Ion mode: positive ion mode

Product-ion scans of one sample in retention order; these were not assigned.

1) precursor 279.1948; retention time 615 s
81.0699 <20>
93.0698 <11>
95.0855 <19>
107.0856 <15>
109.1010 <13>
119.0855 <11>
121.1009 <16>
131.0854 <12>
133.1011 <12>
135.1168 <10>
141.1270 <14>
145.1010 <24>
149.0233 <19>
159.1167 <22>
187.1115 <11>
189.1269 <12>
201.1636 <22>
211.1481 <12>
219.1743 <70>
229.1585 <41>
247.1690 <100>
279.1957 <16>

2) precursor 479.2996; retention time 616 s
81.0699 <22>
83.0492 <42>
93.0698 <24>
105.0698 <16>
107.0854 <21>
109.0647 <18>
109.1011 <100>
121.1010 <19>
123.1167 <24>
133.0647 <16>
145.1010 <36>
147.0802 <15>
151.1116 <24>
159.1167 <22>
187.1115 <16>
193.1585 <50>
205.1221 <22>
211.1116 <14>
229.1221 <17>
393.2268 <17>
461.2899 <15>
479.2996 <33>

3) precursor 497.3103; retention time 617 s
81.0699 <19>
83.0492 <35>
93.0698 <19>
107.0855 <21>
109.1011 <100>
121.1011 <18>
123.1168 <17>
133.0647 <16>
145.1009 <33>
147.0804 <18>
151.1116 <27>
159.1166 <23>
187.1112 <17>
193.1584 <44>
201.1269 <19>
205.1219 <22>
229.1224 <22>
247.1324 <18>
285.1842 <24>
303.1943 <21>
393.2270 <49>
461.2892 <48>

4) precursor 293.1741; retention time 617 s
81.0698 <22>
85.0648 <18>
93.0698 <20>
95.0854 <28>
105.0697 <14>
107.0854 <20>
109.1010 <21>
119.0856 <16>
121.1009 <18>
123.0801 <13>
131.0854 <11>
133.1010 <12>
135.1168 <11>
145.1010 <16>
147.1166 <12>
149.0233 <84>
159.1169 <20>
173.1322 <14>
177.1270 <13>
219.1380 <100>
261.1487 <14>
275.2000 <24>

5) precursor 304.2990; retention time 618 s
80.0496 <10>
91.0541 <24>
212.2371 <14>
304.2991 <100>

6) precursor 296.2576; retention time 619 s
79.0543 <25>
81.0700 <96>
83.0858 <42>
93.0699 <47>
95.0855 <85>
97.1013 <20>
107.0856 <40>
109.1013 <53>
121.1013 <67>
123.1165 <33>
135.1166 <67>
141.1272 <43>
149.1324 <20>
153.1270 <34>
155.1428 <19>
161.1326 <24>
183.1385 <24>
233.2264 <26>
243.2100 <39>
261.2209 <55>
279.2315 <100>
296.2582 <23>

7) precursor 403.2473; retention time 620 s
81.0699 <21>
93.0699 <17>
95.0852 <26>
105.0699 <20>
107.0856 <25>
109.0648 <14>
109.1011 <24>
119.0854 <19>
121.1015 <22>
123.0803 <17>
133.1013 <25>
135.0803 <16>
147.0801 <30>
147.1167 <16>
149.0960 <36>
159.1168 <15>
161.0959 <17>
163.1115 <16>
175.1115 <85>
189.1276 <35>
285.2197 <30>
403.2480 <100>

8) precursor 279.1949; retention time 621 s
81.0699 <62>
93.0699 <33>
95.0853 <57>
105.0697 <32>
107.0854 <57>
109.0648 <76>
109.1010 <39>
111.0805 <100>
119.0853 <42>
121.1014 <45>
125.0960 <48>
133.1013 <39>
145.1012 <51>
147.1166 <35>
149.0232 <89>
149.0961 <35>
159.1166 <69>
201.1631 <35>
219.1737 <35>
247.1690 <97>
261.1846 <60>
279.1957 <60>

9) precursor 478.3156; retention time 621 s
79.0544 <26>
81.0700 <74>
85.0649 <27>
91.0541 <31>
93.0698 <22>
95.0855 <23>
105.0698 <24>
107.0853 <29>
119.0854 <27>
121.1012 <23>
125.0596 <27>
127.0752 <32>
131.0855 <27>
133.1011 <100>
143.0703 <23>
145.1009 <24>
149.0960 <28>
159.1167 <22>
167.1064 <65>
257.1895 <21>
275.2002 <48>
353.1960 <26>

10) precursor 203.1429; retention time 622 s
81.0698 <1>
95.0852 <1>
105.0698 <3>
107.0853 <2>
119.0854 <6>
125.0960 <1>
133.0639 <1>
133.1009 <4>
143.0853 <3>
145.1012 <2>
147.0797 <1>
147.1169 <3>
157.1010 <6>
159.1168 <2>
161.0962 <4>
161.1318 <3>
170.1087 <11>
175.1115 <1>
175.1482 <1>
185.0964 <1>
185.1323 <27>
203.1429 <100>

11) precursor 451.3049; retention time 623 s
81.0700 <17>
83.0492 <23>
93.0698 <12>
95.0491 <11>
95.0854 <19>
97.0647 <17>
105.0698 <13>
107.0854 <12>
109.0646 <13>
109.1010 <17>
119.0858 <18>
121.1012 <15>
123.1165 <10>
125.0597 <20>
133.1011 <14>
135.0802 <11>
135.1167 <12>
137.0960 <17>
143.0701 <100>
147.1167 <13>
159.1168 <11>
433.2942 <19>

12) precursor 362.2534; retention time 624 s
81.0698 <2>
83.0491 <11>
93.0698 <3>
95.0853 <3>
97.0647 <11>
101.0596 <19>
107.0854 <4>
111.0439 <100>
115.0752 <38>
129.0544 <35>
135.1165 <18>
143.0700 <50>
147.0649 <11>
153.1272 <34>
161.0806 <40>
185.1533 <23>
203.1641 <4>
281.1740 <13>
295.1895 <6>
299.1844 <7>
313.2002 <6>
331.2108 <14>

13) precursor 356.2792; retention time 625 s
89.0596 <23>
93.0698 <7>
121.0647 <57>
133.0858 <16>
139.0752 <6>
147.0803 <3>
165.0909 <45>
209.1173 <3>
227.1277 <100>
320.2557 <4>

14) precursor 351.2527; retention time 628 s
81.0700 <21>
83.0492 <16>
93.0698 <26>
95.0854 <16>
99.0439 <17>
107.0854 <42>
109.1010 <100>
121.1010 <31>
123.1167 <30>
135.1165 <14>
137.0959 <14>
145.1011 <23>
151.1118 <16>
163.1115 <60>
181.1221 <35>
191.1064 <35>
195.1376 <29>
209.1161 <21>
227.1273 <28>
265.1789 <23>
333.2434 <14>
351.2508 <29>

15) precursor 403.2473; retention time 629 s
81.0699 <13>
91.0539 <13>
93.0698 <13>
95.0854 <60>
105.0696 <27>
107.0853 <19>
109.0646 <13>
109.1011 <20>
119.0853 <26>
121.1009 <11>
123.0802 <13>
131.0854 <16>
133.1010 <100>
137.0958 <19>
149.0962 <19>
151.0752 <17>
161.1323 <45>
169.0862 <28>
177.0906 <14>
195.1011 <18>
385.2354 <16>
403.2441 <43>

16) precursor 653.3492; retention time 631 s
93.0695 <56>
95.0854 <78>
105.0696 <66>
107.0852 <100>
119.0851 <56>
123.0801 <44>
131.0858 <57>
133.1008 <93>
135.0800 <67>
135.1168 <62>
143.0856 <80>
145.1010 <49>
159.0803 <47>
163.1110 <62>
169.1004 <54>
183.1158 <43>
184.0726 <77>
225.1097 <65>
229.1204 <56>
414.8213 <42>
550.1214 <43>
561.3173 <46>

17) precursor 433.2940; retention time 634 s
81.0699 <26>
83.0491 <35>
85.0647 <14>
93.0699 <21>
95.0853 <29>
97.0650 <15>
105.0696 <14>
107.0854 <28>
109.1011 <22>
119.0854 <26>
121.1009 <20>
123.1166 <13>
125.0593 <19>
133.1004 <18>
135.1167 <21>
143.0701 <100>
145.1014 <14>
147.1169 <15>
159.1165 <12>
173.1325 <13>
175.1481 <15>
433.2946 <23>

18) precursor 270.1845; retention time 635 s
113.0958 <2>
172.1113 <5>
184.1114 <4>
200.1431 <19>
214.1587 <19>
242.1899 <100>
270.1845 <77>

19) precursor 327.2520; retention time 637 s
81.0686 <5>
85.0999 <5>
93.0685 <4>
95.0477 <4>
95.0840 <5>
97.0998 <3>
105.0684 <4>
107.0841 <5>
109.0997 <6>
113.0958 <7>
119.0854 <3>
121.1011 <3>
133.1012 <6>
147.1169 <3>
149.0962 <3>
151.1116 <4>
165.1272 <16>
171.1162 <3>
277.2156 <40>
295.2260 <73>
309.2446 <5>
327.2504 <100>

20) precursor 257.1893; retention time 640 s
95.0854 <18>
105.0697 <20>
107.0853 <14>
119.0854 <12>
121.1009 <9>
123.0802 <23>
125.0958 <10>
131.0853 <55>
133.1009 <34>
135.1165 <46>
145.1009 <37>
157.1009 <10>
159.1165 <18>
161.1322 <28>
162.1399 <8>
171.1165 <18>
173.1322 <100>
187.1115 <9>
187.1478 <13>
201.1270 <17>
215.1791 <26>
257.1892 <56>

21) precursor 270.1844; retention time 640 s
172.1120 <5>
212.1441 <9>
214.1586 <99>
228.2321 <6>
229.2353 <41>
242.1898 <6>
270.1846 <100>

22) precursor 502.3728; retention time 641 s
85.1012 <26>
87.0440 <9>
89.0596 <100>
93.0696 <10>
95.0856 <8>
119.0855 <6>
121.0646 <58>
133.0857 <77>
135.0800 <10>
147.0802 <15>
149.0957 <10>
165.0908 <50>
177.1120 <24>
209.1166 <20>
247.2049 <26>
271.1545 <6>
291.2309 <43>
335.2595 <6>
359.2058 <53>
447.3479 <5>
485.3469 <28>
502.3743 <70>

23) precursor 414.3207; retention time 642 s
81.0698 <3>
85.1012 <22>
87.0438 <3>
89.0596 <54>
91.0539 <3>
93.0697 <12>
95.0853 <4>
107.0853 <3>
121.0646 <74>
133.0857 <28>
135.0802 <4>
147.0804 <7>
149.0957 <3>
165.0909 <47>
177.1122 <8>
183.1013 <4>
209.1169 <13>
227.1273 <4>
247.2052 <6>
271.1534 <100>
291.2310 <7>
397.2943 <9>

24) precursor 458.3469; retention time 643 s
81.0699 <10>
85.1011 <20>
89.0596 <83>
93.0698 <20>
107.0857 <11>
109.1009 <11>
121.0646 <78>
133.0857 <70>
135.0803 <11>
147.0801 <15>
149.0961 <11>
165.0909 <54>
177.1126 <12>
209.1168 <17>
230.1385 <11>
247.2048 <15>
286.2007 <9>
291.2312 <23>
315.1796 <100>
342.2635 <14>
441.3205 <24>
458.3475 <14>

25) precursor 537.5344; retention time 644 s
281.2945 <32>
282.2784 <100>
299.3048 <23>
537.5328 <7>

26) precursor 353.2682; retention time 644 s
81.0699 <41>
83.0854 <26>
93.0698 <26>
95.0489 <34>
95.0854 <92>
107.0852 <66>
109.0646 <29>
109.1011 <100>
119.0853 <32>
121.0646 <28>
121.1006 <53>
123.1166 <27>
133.1012 <32>
135.1165 <38>
137.1325 <35>
145.1010 <29>
149.1324 <29>
161.1319 <45>
165.0908 <28>
171.1380 <30>
317.2461 <38>
335.2576 <29>

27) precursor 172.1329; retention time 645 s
81.0699 <4>
83.0855 <5>
85.0648 <2>
91.0540 <3>
93.0697 <3>
95.0854 <6>
109.1010 <100>
111.0802 <4>
119.0854 <7>
137.0959 <7>
155.1064 <16>
172.1331 <3>

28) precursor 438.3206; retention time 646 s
81.0699 <28>
95.0854 <30>
107.0854 <27>
109.1011 <17>
121.1008 <26>
133.1009 <19>
135.1165 <24>
147.1168 <19>
149.0959 <24>
153.1272 <24>
161.1322 <29>
199.1479 <23>
283.2414 <30>
318.2781 <36>
343.2629 <35>
360.2887 <17>
361.2730 <26>
378.2994 <34>
379.2847 <18>
402.2994 <43>
420.3102 <100>
438.3211 <44>

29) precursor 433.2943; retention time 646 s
79.0543 <5>
81.0699 <8>
83.0491 <23>
93.0698 <7>
95.0854 <9>
97.0646 <13>
105.0696 <5>
107.0853 <8>
109.1010 <5>
119.0854 <8>
121.1010 <7>
125.0595 <19>
133.1008 <7>
135.1165 <10>
143.0701 <100>
145.1008 <5>
147.1166 <4>
159.1165 <5>
161.1323 <4>
175.1476 <9>
199.1478 <4>
433.2981 <7>

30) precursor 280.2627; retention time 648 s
81.0699 <100>
83.0855 <54>
93.0698 <26>
95.0854 <92>
97.1010 <39>
100.0755 <19>
105.0698 <17>
107.0854 <23>
109.1011 <73>
114.0915 <22>
119.0854 <26>
121.1010 <27>
123.1165 <36>
133.1009 <42>
135.1165 <24>
147.1165 <32>
149.1320 <20>
161.1322 <28>
175.1477 <22>
245.2260 <72>
263.2362 <71>
280.2623 <61>

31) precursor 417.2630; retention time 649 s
81.0697 <8>
85.0647 <6>
93.0697 <8>
95.0851 <12>
105.0698 <9>
107.0854 <9>
109.0647 <4>
109.1010 <8>
115.0385 <10>
119.0851 <8>
121.1010 <10>
133.1008 <8>
147.0806 <11>
147.1168 <9>
149.0960 <36>
161.0959 <13>
163.1116 <8>
175.1115 <100>
189.1270 <32>
285.2203 <40>
399.2512 <6>
417.2613 <70>

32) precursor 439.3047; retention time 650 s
81.0699 <22>
83.0491 <11>
93.0697 <18>
95.0490 <49>
95.0853 <16>
103.0386 <8>
105.0698 <12>
107.0854 <12>
109.0645 <21>
109.1010 <100>
119.0853 <10>
121.1008 <16>
123.1165 <15>
133.1012 <8>
135.1163 <10>
137.0594 <24>
141.0909 <14>
145.1007 <9>
151.1113 <11>
159.1165 <15>
169.0858 <39>
193.1580 <15>

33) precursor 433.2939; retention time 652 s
79.0543 <13>
81.0698 <38>
83.0491 <28>
91.0538 <22>
93.0697 <37>
95.0854 <38>
97.0646 <29>
107.0854 <37>
109.0646 <33>
109.1010 <34>
111.0800 <24>
119.0855 <32>
121.1009 <23>
125.0592 <29>
133.1008 <24>
135.0801 <12>
135.1166 <25>
143.0700 <100>
145.1006 <13>
149.0961 <13>
185.1330 <13>
433.2896 <33>

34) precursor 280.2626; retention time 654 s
81.0699 <100>
83.0856 <42>
93.0698 <25>
95.0854 <97>
97.1011 <41>
105.0696 <21>
107.0854 <25>
109.1009 <78>
119.0855 <25>
121.1010 <30>
123.1164 <38>
133.1011 <28>
135.1167 <28>
147.1168 <28>
149.1326 <30>
150.0912 <30>
161.1322 <29>
163.1479 <20>
165.1636 <20>
245.2259 <89>
263.2362 <83>
280.2627 <81>

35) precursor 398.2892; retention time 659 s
85.1012 <12>
105.0697 <2>
117.0544 <100>
121.0644 <7>
133.0643 <7>
135.0806 <5>
149.0961 <11>
165.0906 <3>
177.0907 <10>
255.1222 <32>

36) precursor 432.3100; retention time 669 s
81.0697 <8>
93.0698 <9>
95.0490 <10>
95.0852 <10>
98.0961 <16>
99.0803 <9>
107.0854 <9>
109.1011 <19>
119.0856 <10>
121.1009 <12>
133.1007 <8>
135.1166 <12>
147.0801 <15>
147.1167 <5>
151.1116 <12>
173.1312 <5>
175.1474 <7>
179.1427 <11>
192.1379 <11>
396.2888 <16>
414.2993 <100>
432.3097 <73>

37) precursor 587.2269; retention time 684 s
439.1903 <1>
440.2004 <1>
454.2133 <1>
455.2234 <14>
456.2313 <2>
468.1933 <1>
481.2053 <7>
482.2100 <6>
483.2176 <14>
484.2251 <7>
485.1963 <1>
486.2010 <1>
487.2128 <5>
496.1885 <5>
499.2121 <4>
500.2226 <4>
511.2117 <19>
511.2818 <1>
513.1906 <1>
527.2089 <7>
543.2375 <8>
587.2281 <100>

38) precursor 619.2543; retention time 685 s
180.0714 <2>
305.8869 <2>
329.7335 <2>
443.2265 <2>
455.2227 <2>
456.2291 <7>
461.3322 <2>
482.2131 <3>
483.2184 <15>
486.2050 <3>
487.2146 <2>
500.2217 <3>
501.2304 <7>
511.2151 <13>
515.2405 <12>
527.2097 <9>
543.2401 <10>
546.2239 <13>
559.2341 <7>
569.2174 <4>
587.2252 <19>
619.2549 <100>

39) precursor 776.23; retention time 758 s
91.0572 <87>
114.0731 <7>
149.0448 <15>
167.0551 <32>
223.0632 <28>
225.0426 <33>
239.0945 <7>
266.9987 <6>
268.9778 <11>
281.0505 <10>
283.0299 <8>
285.0089 <84>
299.0608 <100>
303.0186 <5>
342.9961 <8>
344.9762 <6>
355.0695 <94>
359.0280 <64>
371.0998 <17>
373.0800 <6>
415.0366 <6>
429.0880 <16>

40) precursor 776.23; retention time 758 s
91.0573 <70>
114.0732 <5>
149.0446 <12>
167.0552 <24>
223.0638 <30>
225.0427 <27>
239.0944 <5>
268.9776 <9>
281.0504 <10>
283.0302 <7>
285.0091 <79>
297.0817 <6>
299.0609 <95>
303.0188 <5>
341.0154 <5>
342.9953 <6>
344.9769 <6>
355.0695 <100>
359.0282 <59>
371.1006 <25>
373.0806 <9>
429.0879 <23>

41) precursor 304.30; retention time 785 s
80.0495 <19>
84.9597 <1>
90.9765 <36>
208.8830 <1>
226.8928 <1>
236.9065 <2>
253.8806 <1>
258.8822 <1>
286.1975 <2>
304.2990 <100>

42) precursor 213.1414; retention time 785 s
84.9597 <1>
88.0755 <1>
88.9524 <1>
89.9062 <2>
95.0157 <1>
113.0163 <2>
121.9564 <2>
129.0476 <23>
130.9326 <6>
131.0269 <6>
145.0425 <32>
147.0216 <2>
148.9432 <8>
166.9538 <1>
171.9590 <1>
179.0995 <7>
195.0944 <1>
195.1309 <21>
197.1102 <10>
213.1414 <100>

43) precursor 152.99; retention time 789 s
79.0180 <2>
79.9966 <8>
88.0041 <14>
88.9523 <12>
89.0019 <100>
91.0089 <2>
97.0094 <3>
98.0071 <22>
100.0141 <15>
101.0112 <11>
111.9682 <49>
112.0177 <22>
115.9637 <3>
117.9593 <17>
118.9671 <3>
129.9788 <16>
135.9699 <11>
140.9752 <8>

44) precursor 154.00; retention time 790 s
84.9596 <49>
89.0019 <24>
89.9508 <12>
90.0006 <74>
92.0054 <7>
98.0070 <9>
99.0057 <19>
101.0110 <46>
102.0101 <6>
102.9701 <7>
112.9664 <100>
113.0166 <14>
113.9635 <16>
117.9593 <7>
119.9570 <15>
130.9665 <6>
130.9771 <24>
131.9739 <6>
137.9676 <7>
141.9585 <8>
142.9731 <7>
148.9766 <6>

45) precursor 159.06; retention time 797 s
76.9329 <7>
88.9683 <23>
89.9397 <10>
90.9475 <28>
94.9434 <3>
102.9478 <3>
105.9346 <11>
107.9502 <25>
108.9581 <5>
113.9635 <6>
114.0549 <5>
117.0545 <4>
117.9347 <5>
117.9592 <17>
123.9449 <5>
125.9607 <23>
128.9505 <100>
135.9451 <52>
135.9690 <4>
142.9666 <4>
146.9610 <60>
153.9556 <34>

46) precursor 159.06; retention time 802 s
76.9328 <3>
88.9683 <22>
89.9398 <9>
90.9476 <31>
103.9427 <3>
105.9346 <12>
106.9790 <2>
107.9503 <24>
108.9585 <5>
112.9665 <2>
113.9635 <5>
114.0547 <3>
117.0543 <3>
117.9345 <4>
117.9593 <9>
123.9452 <6>
125.9608 <28>
128.9505 <100>
135.9452 <58>
135.9689 <3>
146.9611 <61>
153.9557 <35>

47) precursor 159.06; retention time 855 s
88.9683 <6>
89.9398 <3>
90.9475 <8>
96.9717 <31>
99.0438 <2>
99.9350 <7>
105.9347 <2>
107.9502 <7>
112.9666 <100>
114.9822 <3>
117.0544 <3>
117.9455 <30>
117.9584 <6>
125.9608 <7>
128.9505 <26>
130.9771 <16>
135.9451 <15>
135.9562 <15>
140.9614 <17>
146.9611 <16>
153.9557 <9>

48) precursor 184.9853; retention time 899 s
81.0699 <2>
84.9597 <100>
93.0697 <4>
97.0644 <4>
102.9700 <14>
107.0854 <3>
111.0440 <2>
111.0805 <2>
114.9561 <13>
115.9638 <8>
116.9718 <8>
117.9795 <3>
120.9809 <4>
121.1014 <2>
125.0594 <6>
125.9861 <10>
132.9668 <6>
139.0750 <4>
143.9966 <19>
161.9695 <4>
162.0070 <8>
167.0704 <3>
